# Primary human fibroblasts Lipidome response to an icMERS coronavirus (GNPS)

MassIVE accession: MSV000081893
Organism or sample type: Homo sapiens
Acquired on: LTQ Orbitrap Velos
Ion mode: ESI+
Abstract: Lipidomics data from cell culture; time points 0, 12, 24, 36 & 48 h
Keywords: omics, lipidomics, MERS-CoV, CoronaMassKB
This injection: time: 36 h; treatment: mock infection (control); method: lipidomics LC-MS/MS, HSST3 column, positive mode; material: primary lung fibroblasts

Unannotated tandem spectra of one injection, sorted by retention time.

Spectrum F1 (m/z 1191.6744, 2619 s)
260.9762 13
380.2851 14
542.3744 193
662.4206 18
738.5967 11
762.6842 21
780.6509 68
882.7443 44
884.7332 495
900.7051 999
901.4756 20
988.6985 11
1147.9398 21
1173.8202 135

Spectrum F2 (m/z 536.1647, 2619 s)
104.1071 33
149.0448 536
167.0553 160
221.0839 99
223.0633 101
225.0430 49
239.0946 68
281.0510 558
299.0616 999
326.9654 55
341.0175 77
344.9761 248
359.0283 140
415.0363 357

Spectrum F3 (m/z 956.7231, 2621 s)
227.1678 663
228.2515 11
255.1735 999
256.0940 40
271.2004 30
283.2318 41
299.2554 44
343.3372 11
359.3359 36
387.3260 59
403.3319 11
896.7257 11
938.8812 30
939.8217 121

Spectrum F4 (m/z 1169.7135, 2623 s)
554.7010 204
572.4532 307
679.4894 584
684.2368 222
782.6578 260
783.3640 495
1082.8933 508
1083.6670 262
1109.9875 269
1126.1351 263
1138.0859 427
1152.0870 454
1153.1550 999
1165.2224 296

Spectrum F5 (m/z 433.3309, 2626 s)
95.0856 34
97.1011 28
98.9841 999
109.1011 37
111.1169 29
118.1225 21
121.1012 21
123.1166 50
137.1323 20
149.0230 27
208.9526 149
210.9495 189
212.9466 24
377.2137 61

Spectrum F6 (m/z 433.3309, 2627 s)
127.0995 513
141.0691 358
275.0785 582
289.1654 675
293.1785 810
307.2409 364
320.9850 999
322.9620 658
349.4308 134
375.4588 136
376.3628 118
377.2643 535
415.4262 895
416.4170 278

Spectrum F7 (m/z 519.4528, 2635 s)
252.2511 17
363.4175 48
364.3802 158
365.4261 132
405.4560 120
406.3961 745
407.3844 999
408.1576 58
446.5042 35
461.4932 14
483.5782 15
501.5394 109
503.5312 71
504.5553 195

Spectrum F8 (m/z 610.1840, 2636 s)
149.0448 219
167.0554 69
221.0840 302
225.0426 35
239.0947 193
266.9987 52
281.0512 143
285.0095 399
299.0616 266
344.9760 65
355.0697 999
400.9845 141
415.0363 94
418.9952 88

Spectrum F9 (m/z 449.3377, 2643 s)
165.1608 53
179.1955 37
291.3337 48
309.3401 54
333.3449 38
389.3932 51
391.4303 120
393.3105 152
413.4088 127
417.5051 62
419.3787 79
431.4344 999
432.4699 121
433.3328 52

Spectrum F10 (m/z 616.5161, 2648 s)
141.1216 185
359.2072 189
475.3943 270
476.3776 406
503.5511 274
542.9321 207
556.5500 398
558.5865 999
559.8132 179
581.4966 221
597.9822 306
598.6467 907
599.5155 643
607.8637 275

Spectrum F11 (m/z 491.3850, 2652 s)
307.2422 34
321.3695 26
403.4050 50
431.4120 163
433.5197 122
434.3864 72
435.2990 169
445.5407 47
455.4877 97
459.5328 50
472.5198 57
473.4857 999
474.4914 118
482.9061 36

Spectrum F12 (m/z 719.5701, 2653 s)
184.0341 713
185.0146 29
227.2540 13
309.3584 11
463.3180 57
578.6409 18
606.5811 11
631.6061 19
634.5831 10
659.6500 59
661.5192 30
701.6608 999
702.5928 84
710.6796 16
